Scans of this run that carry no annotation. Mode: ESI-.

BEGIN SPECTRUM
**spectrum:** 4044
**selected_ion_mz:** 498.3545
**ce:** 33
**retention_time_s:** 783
m/z (Th) | Intensity
:-: | :-:
53.044 | 3
61.988 | 80
117.051 | 3
123.022 | 4
133.872 | 3
201.072 | 5
202.079 | 100
203.087 | 47
220.931 | 3
223.196 | 3
283.112 | 4
415.829 | 5
416.889 | 6
480.876 | 6
END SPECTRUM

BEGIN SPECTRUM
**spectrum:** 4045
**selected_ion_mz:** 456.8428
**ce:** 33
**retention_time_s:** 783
m/z (Th) | Intensity
:-: | :-:
52.030 | 4
59.014 | 4
61.989 | 11
166.062 | 4
176.930 | 5
194.942 | 4
201.073 | 6
201.908 | 4
202.079 | 100
203.086 | 60
280.709 | 4
294.899 | 4
358.894 | 6
374.842 | 6
376.216 | 3
385.309 | 5
392.848 | 33
456.840 | 21
END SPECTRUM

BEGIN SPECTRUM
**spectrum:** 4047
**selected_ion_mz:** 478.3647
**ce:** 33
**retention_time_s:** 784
m/z (Th) | Intensity
:-: | :-:
61.988 | 5
87.954 | 3
145.935 | 3
155.955 | 2
202.059 | 3
202.079 | 100
203.086 | 44
END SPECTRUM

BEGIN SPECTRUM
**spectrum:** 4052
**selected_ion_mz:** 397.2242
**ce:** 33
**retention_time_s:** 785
m/z (Th) | Intensity
:-: | :-:
59.014 | 5
96.960 | 17
124.077 | 14
125.080 | 5
168.056 | 3
201.072 | 5
202.079 | 98
203.086 | 47
214.915 | 3
245.156 | 7
246.158 | 6
254.907 | 17
314.874 | 48
315.875 | 4
332.883 | 7
336.909 | 10
378.864 | 20
397.224 | 100
END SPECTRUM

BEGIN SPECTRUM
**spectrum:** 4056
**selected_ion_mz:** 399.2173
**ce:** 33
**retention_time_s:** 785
m/z (Th) | Intensity
:-: | :-:
54.965 | 3
61.988 | 3
199.114 | 5
201.071 | 4
202.079 | 100
202.103 | 4
203.087 | 44
218.976 | 6
254.907 | 4
274.883 | 3
298.919 | 5
300.981 | 3
316.874 | 6
316.924 | 4
334.938 | 26
338.909 | 10
355.226 | 16
399.221 | 31
END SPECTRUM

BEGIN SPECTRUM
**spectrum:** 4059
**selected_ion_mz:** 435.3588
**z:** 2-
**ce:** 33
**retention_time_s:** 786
m/z (Th) | Intensity
:-: | :-:
61.318 | 2
61.988 | 3
202.057 | 3
202.079 | 76
203.087 | 40
254.908 | 9
370.868 | 15
374.865 | 6
375.865 | 3
389.354 | 12
392.853 | 10
417.350 | 11
435.360 | 100
480.607 | 2
497.709 | 2
END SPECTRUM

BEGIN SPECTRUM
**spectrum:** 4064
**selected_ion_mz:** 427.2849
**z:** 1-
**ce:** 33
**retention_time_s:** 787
m/z (Th) | Intensity
:-: | :-:
59.014 | 4
82.998 | 3
201.072 | 5
202.079 | 100
203.087 | 52
269.155 | 5
346.819 | 3
383.294 | 36
427.285 | 36
END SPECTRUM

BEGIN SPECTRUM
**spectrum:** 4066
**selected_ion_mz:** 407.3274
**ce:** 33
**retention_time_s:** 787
m/z (Th) | Intensity
:-: | :-:
173.003 | 3
183.013 | 11
201.070 | 3
202.079 | 100
203.087 | 50
325.184 | 42
361.322 | 14
365.004 | 3
389.316 | 10
390.301 | 3
407.331 | 61
END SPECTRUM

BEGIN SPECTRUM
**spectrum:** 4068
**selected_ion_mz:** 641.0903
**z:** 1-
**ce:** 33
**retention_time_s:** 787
m/z (Th) | Intensity
:-: | :-:
59.014 | 3
61.988 | 4
62.932 | 2
94.997 | 9
173.025 | 3
183.881 | 2
202.079 | 100
202.104 | 3
203.086 | 52
294.162 | 3
472.391 | 2
543.056 | 13
641.084 | 3
END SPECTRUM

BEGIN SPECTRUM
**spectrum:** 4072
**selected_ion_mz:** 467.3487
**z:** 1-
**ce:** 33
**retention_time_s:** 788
m/z (Th) | Intensity
:-: | :-:
59.014 | 60
61.988 | 3
88.946 | 2
201.071 | 5
202.079 | 100
203.087 | 53
217.761 | 2
407.330 | 25
END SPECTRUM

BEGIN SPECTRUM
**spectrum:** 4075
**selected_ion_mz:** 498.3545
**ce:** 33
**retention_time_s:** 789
m/z (Th) | Intensity
:-: | :-:
59.014 | 4
61.988 | 78
153.845 | 3
201.070 | 6
202.079 | 100
202.103 | 3
203.087 | 52
229.825 | 3
415.832 | 4
416.886 | 5
480.883 | 4
489.770 | 3
END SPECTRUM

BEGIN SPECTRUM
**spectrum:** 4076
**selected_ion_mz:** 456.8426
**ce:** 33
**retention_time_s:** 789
m/z (Th) | Intensity
:-: | :-:
50.951 | 3
61.989 | 8
116.928 | 3
176.930 | 6
194.939 | 5
201.071 | 5
202.079 | 100
202.103 | 3
203.087 | 53
276.944 | 3
278.942 | 3
358.890 | 6
358.944 | 5
374.841 | 6
385.303 | 3
392.851 | 25
413.305 | 4
456.840 | 13
END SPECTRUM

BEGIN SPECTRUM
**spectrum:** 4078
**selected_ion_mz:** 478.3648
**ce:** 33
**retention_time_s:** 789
m/z (Th) | Intensity
:-: | :-:
61.988 | 4
201.069 | 4
202.079 | 100
203.087 | 59
314.876 | 4
END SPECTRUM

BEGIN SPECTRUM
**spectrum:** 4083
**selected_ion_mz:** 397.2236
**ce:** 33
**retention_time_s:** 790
m/z (Th) | Intensity
:-: | :-:
59.014 | 3
79.957 | 3
96.960 | 18
124.077 | 19
125.080 | 6
201.073 | 5
202.079 | 100
203.087 | 51
213.032 | 3
232.925 | 4
245.154 | 6
246.158 | 10
254.907 | 21
314.873 | 43
332.886 | 6
336.910 | 9
378.865 | 20
397.225 | 88
END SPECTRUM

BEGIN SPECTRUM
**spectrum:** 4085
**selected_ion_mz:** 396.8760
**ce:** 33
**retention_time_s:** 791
m/z (Th) | Intensity
:-: | :-:
95.119 | 3
96.960 | 15
98.879 | 3
123.036 | 3
124.077 | 41
125.080 | 4
201.072 | 4
202.079 | 100
203.087 | 50
214.914 | 4
245.154 | 20
246.158 | 8
254.905 | 22
314.873 | 39
332.886 | 4
336.909 | 9
378.864 | 24
396.876 | 9
END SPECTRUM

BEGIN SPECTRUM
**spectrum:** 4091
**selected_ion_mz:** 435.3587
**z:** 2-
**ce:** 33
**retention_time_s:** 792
m/z (Th) | Intensity
:-: | :-:
96.327 | 3
202.079 | 85
203.086 | 49
220.703 | 2
226.184 | 3
254.906 | 12
281.006 | 3
352.933 | 3
370.867 | 18
371.867 | 5
374.866 | 9
389.355 | 14
392.850 | 10
393.845 | 3
417.350 | 11
418.337 | 3
435.360 | 100
627.926 | 3
END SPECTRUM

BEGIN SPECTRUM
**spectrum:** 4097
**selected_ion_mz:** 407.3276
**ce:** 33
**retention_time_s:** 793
m/z (Th) | Intensity
:-: | :-:
120.089 | 3
183.012 | 8
201.072 | 3
202.079 | 100
202.103 | 5
203.086 | 51
260.772 | 3
325.185 | 58
361.322 | 12
389.315 | 5
407.333 | 34
END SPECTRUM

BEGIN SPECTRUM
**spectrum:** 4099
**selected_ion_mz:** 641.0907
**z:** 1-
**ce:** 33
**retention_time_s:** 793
m/z (Th) | Intensity
:-: | :-:
59.014 | 5
61.988 | 3
94.997 | 12
105.018 | 3
168.871 | 3
195.166 | 3
201.071 | 4
202.079 | 100
203.087 | 52
409.219 | 3
543.057 | 22
641.086 | 5
END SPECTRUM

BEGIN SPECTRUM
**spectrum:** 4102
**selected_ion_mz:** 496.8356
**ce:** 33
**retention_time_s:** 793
m/z (Th) | Intensity
:-: | :-:
59.014 | 24
61.989 | 4
90.936 | 3
202.054 | 3
202.079 | 100
202.103 | 3
203.087 | 47
251.028 | 3
323.252 | 3
336.857 | 6
354.863 | 3
414.833 | 34
418.857 | 4
436.362 | 7
436.870 | 7
437.220 | 3
496.836 | 31
END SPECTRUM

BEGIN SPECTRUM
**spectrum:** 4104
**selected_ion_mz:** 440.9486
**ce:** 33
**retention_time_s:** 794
m/z (Th) | Intensity
:-: | :-:
59.014 | 8
61.989 | 3
96.961 | 5
176.930 | 50
194.940 | 39
201.071 | 6
202.079 | 100
203.086 | 59
204.807 | 3
258.933 | 10
276.888 | 16
276.943 | 38
294.898 | 17
316.880 | 3
340.909 | 5
349.684 | 3
358.891 | 36
358.946 | 43
END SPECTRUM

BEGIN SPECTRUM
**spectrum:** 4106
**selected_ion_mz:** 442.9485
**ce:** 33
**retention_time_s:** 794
m/z (Th) | Intensity
:-: | :-:
61.989 | 13
69.997 | 3
73.054 | 3
121.124 | 3
178.928 | 4
201.070 | 4
202.055 | 4
202.058 | 2
202.079 | 100
203.086 | 48
278.943 | 59
278.981 | 6
349.168 | 3
360.894 | 5
360.944 | 22
442.949 | 11
END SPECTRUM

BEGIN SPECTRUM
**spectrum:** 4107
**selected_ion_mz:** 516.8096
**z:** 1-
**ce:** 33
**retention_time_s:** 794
m/z (Th) | Intensity
:-: | :-:
140.095 | 3
172.965 | 3
201.072 | 3
202.079 | 100
203.087 | 51
240.038 | 3
294.899 | 3
306.707 | 3
358.892 | 8
377.949 | 3
434.805 | 18
516.810 | 10
END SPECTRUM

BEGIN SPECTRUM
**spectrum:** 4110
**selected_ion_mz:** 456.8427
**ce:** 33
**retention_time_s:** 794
m/z (Th) | Intensity
:-: | :-:
51.003 | 4
59.014 | 6
61.988 | 10
176.930 | 15
194.940 | 13
201.070 | 4
202.079 | 100
203.086 | 52
276.891 | 7
276.943 | 9
294.901 | 5
356.826 | 3
358.890 | 12
358.945 | 13
385.308 | 4
392.852 | 27
395.177 | 3
456.841 | 18
END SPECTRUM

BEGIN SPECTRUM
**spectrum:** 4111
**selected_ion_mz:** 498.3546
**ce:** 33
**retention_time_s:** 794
m/z (Th) | Intensity
:-: | :-:
61.988 | 80
201.071 | 4
202.079 | 100
202.103 | 4
203.087 | 50
337.784 | 3
416.892 | 4
418.888 | 3
460.800 | 3
480.876 | 4
484.375 | 3
END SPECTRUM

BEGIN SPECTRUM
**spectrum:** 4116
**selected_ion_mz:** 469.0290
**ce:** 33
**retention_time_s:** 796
m/z (Th) | Intensity
:-: | :-:
52.050 | 3
52.919 | 3
59.014 | 59
61.988 | 4
96.960 | 6
141.017 | 56
178.098 | 3
202.079 | 100
203.087 | 56
216.081 | 3
223.021 | 5
305.024 | 20
351.178 | 3
387.025 | 10
END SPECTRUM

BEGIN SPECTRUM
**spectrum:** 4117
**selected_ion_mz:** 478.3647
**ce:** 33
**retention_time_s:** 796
m/z (Th) | Intensity
:-: | :-:
61.988 | 4
73.065 | 3
146.966 | 6
202.079 | 100
203.086 | 55
256.768 | 3
426.002 | 4
END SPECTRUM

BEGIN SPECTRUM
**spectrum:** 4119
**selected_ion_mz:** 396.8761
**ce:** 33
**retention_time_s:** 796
m/z (Th) | Intensity
:-: | :-:
96.960 | 10
118.932 | 3
124.077 | 44
125.080 | 7
202.079 | 100
203.086 | 46
205.008 | 3
232.924 | 4
244.831 | 3
245.155 | 28
246.159 | 8
254.906 | 24
314.873 | 53
314.921 | 4
332.883 | 8
336.910 | 16
378.864 | 25
396.878 | 7
END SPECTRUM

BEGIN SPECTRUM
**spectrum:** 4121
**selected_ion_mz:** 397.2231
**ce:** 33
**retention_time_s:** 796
m/z (Th) | Intensity
:-: | :-:
59.014 | 3
61.988 | 4
96.960 | 15
124.077 | 15
125.080 | 5
201.070 | 5
202.079 | 100
203.087 | 50
245.155 | 7
246.157 | 8
254.907 | 36
314.873 | 43
315.871 | 6
332.884 | 5
336.910 | 15
378.864 | 30
379.865 | 3
397.224 | 80
END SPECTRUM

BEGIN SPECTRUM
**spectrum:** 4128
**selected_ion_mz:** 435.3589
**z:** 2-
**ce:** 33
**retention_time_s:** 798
m/z (Th) | Intensity
:-: | :-:
52.260 | 3
97.586 | 3
195.450 | 3
202.079 | 100
203.086 | 48
252.918 | 4
254.906 | 17
276.886 | 4
286.682 | 3
299.079 | 3
352.865 | 3
370.868 | 16
374.867 | 17
389.354 | 8
392.850 | 10
417.350 | 3
435.360 | 65
506.979 | 3
END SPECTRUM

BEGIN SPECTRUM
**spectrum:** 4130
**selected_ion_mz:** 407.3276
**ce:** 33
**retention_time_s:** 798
m/z (Th) | Intensity
:-: | :-:
61.988 | 4
63.909 | 3
110.043 | 2
115.904 | 3
183.012 | 10
202.079 | 100
203.086 | 55
325.185 | 52
361.324 | 5
389.316 | 4
END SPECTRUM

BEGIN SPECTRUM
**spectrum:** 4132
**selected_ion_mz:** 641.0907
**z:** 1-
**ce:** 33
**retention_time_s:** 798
m/z (Th) | Intensity
:-: | :-:
59.014 | 5
93.078 | 2
94.997 | 12
105.018 | 4
133.013 | 3
141.018 | 3
173.025 | 4
201.072 | 5
202.079 | 100
203.087 | 63
543.056 | 15
598.057 | 2
641.093 | 5
END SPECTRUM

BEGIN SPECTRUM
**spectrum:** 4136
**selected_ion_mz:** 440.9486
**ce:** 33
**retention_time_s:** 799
m/z (Th) | Intensity
:-: | :-:
59.014 | 8
61.989 | 4
96.960 | 4
176.929 | 32
194.940 | 26
201.070 | 3
202.055 | 3
202.079 | 100
203.087 | 52
258.933 | 10
276.889 | 11
276.943 | 24
294.897 | 13
358.890 | 24
358.946 | 27
370.244 | 2
380.956 | 5
384.227 | 4
END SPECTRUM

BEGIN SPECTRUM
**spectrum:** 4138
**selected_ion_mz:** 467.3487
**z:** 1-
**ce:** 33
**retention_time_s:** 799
m/z (Th) | Intensity
:-: | :-:
59.014 | 50
97.102 | 2
201.071 | 6
202.054 | 3
202.079 | 100
203.086 | 53
275.143 | 2
334.726 | 2
396.433 | 3
407.326 | 20
END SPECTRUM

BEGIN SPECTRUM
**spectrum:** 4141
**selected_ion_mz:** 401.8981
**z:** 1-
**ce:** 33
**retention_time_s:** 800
m/z (Th) | Intensity
:-: | :-:
61.988 | 33
146.966 | 31
202.079 | 100
203.086 | 57
231.945 | 5
251.252 | 2
320.822 | 3
348.772 | 3
END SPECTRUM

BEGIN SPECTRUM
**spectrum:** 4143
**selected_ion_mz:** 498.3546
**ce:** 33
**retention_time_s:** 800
m/z (Th) | Intensity
:-: | :-:
61.988 | 81
114.017 | 3
185.937 | 3
201.072 | 7
202.054 | 4
202.079 | 100
202.103 | 3
203.087 | 50
236.775 | 3
298.784 | 3
416.826 | 4
480.879 | 4
END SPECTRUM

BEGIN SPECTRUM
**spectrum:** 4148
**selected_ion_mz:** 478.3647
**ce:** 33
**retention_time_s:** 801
m/z (Th) | Intensity
:-: | :-:
61.989 | 4
146.966 | 6
202.079 | 100
203.087 | 51
314.875 | 4
END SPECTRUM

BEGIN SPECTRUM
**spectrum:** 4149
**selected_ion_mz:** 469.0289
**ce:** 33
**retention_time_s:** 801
m/z (Th) | Intensity
:-: | :-:
59.014 | 52
61.989 | 4
96.961 | 4
141.017 | 53
201.069 | 4
202.079 | 100
203.087 | 48
216.020 | 3
223.022 | 4
305.023 | 17
387.026 | 6
END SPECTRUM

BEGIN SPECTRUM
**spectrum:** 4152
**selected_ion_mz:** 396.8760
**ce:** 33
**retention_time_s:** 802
m/z (Th) | Intensity
:-: | :-:
96.960 | 10
124.077 | 40
125.080 | 4
202.079 | 100
202.103 | 4
203.087 | 48
227.942 | 3
237.771 | 3
245.155 | 24
246.158 | 11
254.907 | 23
314.874 | 36
330.089 | 3
332.882 | 7
336.911 | 13
378.863 | 27
396.875 | 6
END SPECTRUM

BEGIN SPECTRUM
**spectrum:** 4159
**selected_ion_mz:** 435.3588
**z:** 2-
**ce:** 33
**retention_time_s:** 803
m/z (Th) | Intensity
:-: | :-:
61.988 | 3
93.458 | 2
201.072 | 3
202.079 | 100
202.103 | 4
203.031 | 2
203.087 | 45
234.312 | 2
254.908 | 13
255.906 | 3
301.729 | 2
336.910 | 3
370.869 | 8
374.867 | 10
389.352 | 6
392.851 | 5
417.346 | 5
435.361 | 38
END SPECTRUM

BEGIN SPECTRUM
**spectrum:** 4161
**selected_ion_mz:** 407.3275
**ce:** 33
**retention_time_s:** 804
m/z (Th) | Intensity
:-: | :-:
61.989 | 3
86.979 | 2
96.990 | 2
178.855 | 2
183.012 | 9
201.071 | 3
202.079 | 100
203.087 | 52
325.184 | 46
361.323 | 4
376.101 | 3
389.320 | 3
407.332 | 29
END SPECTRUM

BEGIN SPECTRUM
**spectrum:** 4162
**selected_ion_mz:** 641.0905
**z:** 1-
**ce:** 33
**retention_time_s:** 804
m/z (Th) | Intensity
:-: | :-:
59.014 | 4
61.989 | 4
74.991 | 3
94.997 | 10
96.993 | 3
137.959 | 2
201.070 | 3
202.079 | 100
203.087 | 53
388.080 | 2
453.526 | 2
543.057 | 21
561.067 | 3
641.086 | 5
END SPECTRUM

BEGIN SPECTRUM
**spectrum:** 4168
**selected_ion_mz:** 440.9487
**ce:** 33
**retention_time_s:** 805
m/z (Th) | Intensity
:-: | :-:
59.014 | 6
59.995 | 2
96.960 | 4
130.098 | 3
176.929 | 27
180.917 | 2
194.940 | 23
201.071 | 4
202.079 | 100
202.103 | 4
203.086 | 51
258.932 | 8
276.888 | 13
276.943 | 19
294.900 | 11
358.891 | 23
358.946 | 21
380.296 | 2
END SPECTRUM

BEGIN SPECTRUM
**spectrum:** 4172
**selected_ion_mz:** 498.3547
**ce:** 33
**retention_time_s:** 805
m/z (Th) | Intensity
:-: | :-:
61.988 | 64
131.902 | 3
201.071 | 5
202.079 | 100
203.087 | 58
416.892 | 4
464.014 | 3
480.883 | 3
END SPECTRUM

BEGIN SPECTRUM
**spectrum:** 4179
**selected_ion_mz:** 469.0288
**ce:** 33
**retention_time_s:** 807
m/z (Th) | Intensity
:-: | :-:
59.014 | 41
61.988 | 4
91.075 | 2
96.961 | 5
141.017 | 42
202.055 | 2
202.079 | 100
203.087 | 54
223.021 | 6
282.353 | 2
305.022 | 18
387.024 | 4
END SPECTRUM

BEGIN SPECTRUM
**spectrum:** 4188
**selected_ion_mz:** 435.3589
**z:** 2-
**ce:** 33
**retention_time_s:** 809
m/z (Th) | Intensity
:-: | :-:
61.988 | 4
146.968 | 3
202.054 | 3
202.079 | 100
203.087 | 54
252.915 | 3
254.907 | 13
276.891 | 3
294.903 | 3
336.904 | 3
370.870 | 8
374.869 | 12
374.917 | 3
389.352 | 7
392.851 | 7
417.352 | 5
435.360 | 53
567.321 | 3
END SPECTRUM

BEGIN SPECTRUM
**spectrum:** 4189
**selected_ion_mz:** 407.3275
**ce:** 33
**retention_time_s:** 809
m/z (Th) | Intensity
:-: | :-:
61.989 | 4
146.967 | 4
183.012 | 14
201.072 | 4
202.079 | 100
203.087 | 58
296.940 | 3
325.185 | 49
361.322 | 7
366.167 | 3
389.317 | 4
END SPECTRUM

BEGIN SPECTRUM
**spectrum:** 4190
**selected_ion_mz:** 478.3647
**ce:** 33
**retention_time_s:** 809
m/z (Th) | Intensity
:-: | :-:
61.988 | 6
76.912 | 3
146.966 | 4
201.071 | 5
202.079 | 100
203.086 | 60
395.245 | 4
END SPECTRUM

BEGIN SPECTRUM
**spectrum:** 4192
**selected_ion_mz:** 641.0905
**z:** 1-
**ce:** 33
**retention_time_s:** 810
m/z (Th) | Intensity
:-: | :-:
94.997 | 12
172.027 | 2
173.026 | 3
201.069 | 3
202.079 | 100
202.104 | 3
203.086 | 46
209.955 | 2
237.210 | 2
340.149 | 3
491.859 | 2
542.907 | 3
543.056 | 17
641.086 | 3
END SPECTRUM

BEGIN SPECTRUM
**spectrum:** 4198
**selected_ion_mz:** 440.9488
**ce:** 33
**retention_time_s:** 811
m/z (Th) | Intensity
:-: | :-:
59.014 | 8
60.010 | 3
61.989 | 5
96.960 | 5
147.942 | 3
176.929 | 41
194.939 | 22
201.070 | 3
202.079 | 100
203.086 | 50
258.933 | 13
276.888 | 13
276.943 | 25
294.899 | 12
358.890 | 27
358.946 | 28
430.880 | 3
END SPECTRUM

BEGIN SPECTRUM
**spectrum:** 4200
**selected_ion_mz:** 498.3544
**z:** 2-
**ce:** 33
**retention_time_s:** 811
m/z (Th) | Intensity
:-: | :-:
53.467 | 3
61.988 | 69
72.212 | 3
122.608 | 3
159.961 | 3
201.071 | 6
202.059 | 3
202.079 | 100
203.086 | 50
415.839 | 5
430.437 | 4
550.781 | 3
END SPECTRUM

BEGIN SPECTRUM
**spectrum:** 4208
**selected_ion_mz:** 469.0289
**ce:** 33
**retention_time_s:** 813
m/z (Th) | Intensity
:-: | :-:
59.014 | 55
61.988 | 3
86.085 | 3
96.064 | 4
96.960 | 7
141.017 | 57
144.865 | 4
201.071 | 5
202.079 | 100
203.086 | 56
223.020 | 7
305.023 | 20
387.025 | 11
465.840 | 3
END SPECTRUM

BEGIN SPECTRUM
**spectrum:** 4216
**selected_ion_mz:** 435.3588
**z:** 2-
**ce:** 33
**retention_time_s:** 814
m/z (Th) | Intensity
:-: | :-:
59.014 | 3
61.988 | 3
146.966 | 4
163.040 | 3
201.073 | 3
202.079 | 100
203.086 | 47
254.907 | 12
276.891 | 3
352.935 | 3
353.204 | 5
370.868 | 11
374.867 | 13
389.353 | 8
392.852 | 5
417.350 | 8
435.361 | 46
754.025 | 4
END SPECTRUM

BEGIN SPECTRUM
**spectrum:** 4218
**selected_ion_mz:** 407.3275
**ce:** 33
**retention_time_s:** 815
m/z (Th) | Intensity
:-: | :-:
52.976 | 3
89.971 | 3
183.012 | 15
201.071 | 5
202.079 | 100
203.087 | 56
325.184 | 57
361.322 | 4
389.321 | 4
END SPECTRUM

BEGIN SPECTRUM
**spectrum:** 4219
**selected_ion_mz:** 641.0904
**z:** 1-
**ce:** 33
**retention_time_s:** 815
m/z (Th) | Intensity
:-: | :-:
59.014 | 3
61.988 | 4
86.042 | 3
94.997 | 13
105.018 | 3
202.079 | 100
203.086 | 55
543.054 | 25
END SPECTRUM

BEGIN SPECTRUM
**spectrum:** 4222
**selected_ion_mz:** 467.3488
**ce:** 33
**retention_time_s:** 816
m/z (Th) | Intensity
:-: | :-:
59.014 | 53
61.989 | 7
202.079 | 100
202.103 | 3
203.087 | 51
302.979 | 4
407.329 | 25
END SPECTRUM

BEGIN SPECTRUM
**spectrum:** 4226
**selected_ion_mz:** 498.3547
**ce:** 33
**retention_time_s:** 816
m/z (Th) | Intensity
:-: | :-:
59.014 | 3
61.988 | 68
69.931 | 3
96.105 | 3
98.979 | 3
201.070 | 3
202.054 | 4
202.079 | 100
203.086 | 53
415.833 | 4
416.827 | 3
END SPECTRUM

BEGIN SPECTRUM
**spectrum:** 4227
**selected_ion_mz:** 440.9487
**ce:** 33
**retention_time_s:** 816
m/z (Th) | Intensity
:-: | :-:
59.014 | 6
61.989 | 3
96.960 | 7
176.929 | 34
194.939 | 22
201.070 | 4
202.079 | 100
203.086 | 58
258.933 | 11
276.889 | 11
276.943 | 22
294.901 | 12
317.383 | 3
358.891 | 30
358.946 | 29
433.127 | 3
END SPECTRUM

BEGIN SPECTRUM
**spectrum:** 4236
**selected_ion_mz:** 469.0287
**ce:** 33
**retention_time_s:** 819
m/z (Th) | Intensity
:-: | :-:
55.030 | 3
59.014 | 49
96.960 | 4
125.025 | 3
141.017 | 56
146.967 | 4
186.825 | 3
202.055 | 3
202.079 | 100
203.086 | 54
223.020 | 9
305.023 | 18
387.028 | 7
408.334 | 4
END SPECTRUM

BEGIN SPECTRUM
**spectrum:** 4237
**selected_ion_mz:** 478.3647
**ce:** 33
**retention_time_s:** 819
m/z (Th) | Intensity
:-: | :-:
51.024 | 3
61.988 | 6
110.875 | 2
146.966 | 5
201.072 | 4
202.079 | 100
203.087 | 54
314.874 | 3
359.890 | 3
383.870 | 3
END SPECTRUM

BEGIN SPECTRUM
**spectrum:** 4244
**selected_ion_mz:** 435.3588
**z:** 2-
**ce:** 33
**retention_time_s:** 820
m/z (Th) | Intensity
:-: | :-:
61.988 | 4
66.526 | 3
115.326 | 3
141.074 | 3
146.966 | 3
166.932 | 3
170.929 | 3
202.079 | 100
203.087 | 51
210.924 | 3
254.907 | 11
294.899 | 5
353.202 | 3
370.866 | 6
374.865 | 8
389.352 | 6
417.349 | 8
435.361 | 49
END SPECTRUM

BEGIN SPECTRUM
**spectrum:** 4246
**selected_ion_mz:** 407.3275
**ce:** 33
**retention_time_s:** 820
m/z (Th) | Intensity
:-: | :-:
59.014 | 2
61.988 | 3
183.012 | 9
201.070 | 5
202.079 | 100
203.086 | 51
283.350 | 2
325.184 | 48
350.169 | 3
361.321 | 5
389.316 | 3
END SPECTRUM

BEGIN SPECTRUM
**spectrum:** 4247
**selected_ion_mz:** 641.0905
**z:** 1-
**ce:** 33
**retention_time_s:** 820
m/z (Th) | Intensity
:-: | :-:
61.988 | 3
69.888 | 3
74.991 | 3
94.997 | 9
105.018 | 3
116.042 | 2
173.026 | 4
202.079 | 100
202.103 | 4
203.086 | 55
270.003 | 3
354.414 | 3
543.059 | 20
607.497 | 3
END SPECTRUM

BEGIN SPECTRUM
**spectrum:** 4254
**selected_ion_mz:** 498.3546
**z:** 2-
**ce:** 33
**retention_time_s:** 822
m/z (Th) | Intensity
:-: | :-:
50.579 | 3
59.014 | 3
61.988 | 61
74.581 | 3
101.216 | 3
105.576 | 2
137.408 | 2
187.193 | 3
197.230 | 2
201.072 | 3
202.079 | 100
202.103 | 3
203.087 | 52
398.480 | 3
415.834 | 4
457.211 | 3
568.394 | 3
END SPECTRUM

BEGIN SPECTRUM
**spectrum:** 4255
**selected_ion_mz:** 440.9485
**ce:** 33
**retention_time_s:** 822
m/z (Th) | Intensity
:-: | :-:
59.014 | 8
96.961 | 5
176.929 | 28
194.941 | 20
201.071 | 3
202.079 | 100
203.087 | 53
209.155 | 3
258.933 | 9
263.840 | 2
276.888 | 9
276.943 | 17
294.899 | 10
358.891 | 17
358.946 | 30
384.230 | 3
END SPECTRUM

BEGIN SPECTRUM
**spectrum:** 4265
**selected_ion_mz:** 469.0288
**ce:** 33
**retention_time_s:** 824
m/z (Th) | Intensity
:-: | :-:
59.014 | 38
61.988 | 3
141.017 | 45
202.079 | 100
202.103 | 3
203.087 | 47
223.022 | 3
305.024 | 19
350.160 | 3
387.026 | 6
390.332 | 2
408.327 | 3
END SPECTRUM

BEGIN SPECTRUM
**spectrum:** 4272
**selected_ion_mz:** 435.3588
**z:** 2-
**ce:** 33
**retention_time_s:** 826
m/z (Th) | Intensity
:-: | :-:
61.989 | 3
68.153 | 3
146.966 | 3
176.931 | 3
201.072 | 3
202.079 | 100
203.087 | 46
254.906 | 11
260.252 | 3
276.888 | 3
337.236 | 3
370.868 | 7
374.867 | 11
389.352 | 9
392.853 | 3
417.350 | 7
435.361 | 48
607.529 | 3
END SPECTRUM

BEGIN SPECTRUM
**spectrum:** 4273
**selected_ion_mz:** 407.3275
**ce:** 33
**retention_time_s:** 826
m/z (Th) | Intensity
:-: | :-:
61.988 | 4
105.897 | 3
183.012 | 12
201.071 | 7
202.054 | 3
202.079 | 100
203.086 | 58
235.213 | 3
314.152 | 3
325.184 | 48
361.322 | 6
END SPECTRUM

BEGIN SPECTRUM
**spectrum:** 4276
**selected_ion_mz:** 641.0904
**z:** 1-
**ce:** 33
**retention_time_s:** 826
m/z (Th) | Intensity
:-: | :-:
61.988 | 6
74.991 | 4
92.883 | 3
92.904 | 3
94.997 | 14
105.018 | 4
201.072 | 4
202.057 | 4
202.079 | 100
203.087 | 52
282.348 | 4
450.674 | 3
543.057 | 23
641.091 | 7
END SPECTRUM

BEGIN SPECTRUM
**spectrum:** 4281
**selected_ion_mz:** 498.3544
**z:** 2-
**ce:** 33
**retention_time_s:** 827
m/z (Th) | Intensity
:-: | :-:
61.988 | 67
63.216 | 4
64.688 | 4
75.461 | 3
108.385 | 3
118.577 | 4
143.564 | 3
163.809 | 3
201.070 | 4
202.058 | 3
202.079 | 100
202.103 | 5
203.086 | 55
980.042 | 4
992.182 | 4
END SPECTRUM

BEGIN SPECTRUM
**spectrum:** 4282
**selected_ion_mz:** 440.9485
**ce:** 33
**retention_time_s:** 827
m/z (Th) | Intensity
:-: | :-:
59.014 | 10
98.136 | 3
176.929 | 38
194.939 | 23
201.071 | 5
202.079 | 100
202.103 | 4
203.087 | 56
258.934 | 12
276.889 | 11
276.941 | 20
294.899 | 13
358.891 | 24
358.945 | 35
END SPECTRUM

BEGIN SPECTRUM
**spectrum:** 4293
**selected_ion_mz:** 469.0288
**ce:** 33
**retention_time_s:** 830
m/z (Th) | Intensity
:-: | :-:
59.014 | 56
141.017 | 51
187.050 | 3
201.071 | 4
202.079 | 100
203.086 | 50
223.021 | 8
223.918 | 3
305.023 | 22
387.026 | 10
391.315 | 3
408.330 | 5
453.513 | 3
END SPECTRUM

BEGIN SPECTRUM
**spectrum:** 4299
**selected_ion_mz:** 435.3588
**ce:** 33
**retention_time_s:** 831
m/z (Th) | Intensity
:-: | :-:
61.988 | 6
91.894 | 3
176.929 | 3
201.071 | 4
202.079 | 100
203.086 | 55
254.908 | 9
286.823 | 3
294.901 | 3
353.202 | 4
370.872 | 8
374.865 | 8
389.352 | 10
392.849 | 4
417.350 | 8
435.360 | 45
END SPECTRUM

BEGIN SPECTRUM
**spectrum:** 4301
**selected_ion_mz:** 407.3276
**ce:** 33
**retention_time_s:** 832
m/z (Th) | Intensity
:-: | :-:
77.988 | 3
183.012 | 13
201.071 | 3
202.055 | 3
202.079 | 100
203.087 | 50
325.184 | 50
334.946 | 3
361.322 | 6
389.320 | 6
END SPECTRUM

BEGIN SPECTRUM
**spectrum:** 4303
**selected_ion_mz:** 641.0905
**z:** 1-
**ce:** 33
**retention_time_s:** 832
m/z (Th) | Intensity
:-: | :-:
73.967 | 2
94.997 | 14
130.169 | 3
173.026 | 3
201.070 | 5
202.079 | 100
203.087 | 46
259.897 | 3
436.671 | 3
543.053 | 22
END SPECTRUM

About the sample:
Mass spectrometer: Thermo Orbitrap Exploris 120
Run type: pooled QC
Sample: chromatography: HILIC; ACQUITY UPLC BEH Amide (150 x 2.1 mm, 1.7 μm); material: Colon
Dataset: The colon tissues from TIGARf/f mice,DSS-induced TIGARf/f mice,TIGARf/fVil1-Cre mice and DSS-induced TIGARf/fVil1-Cre mice
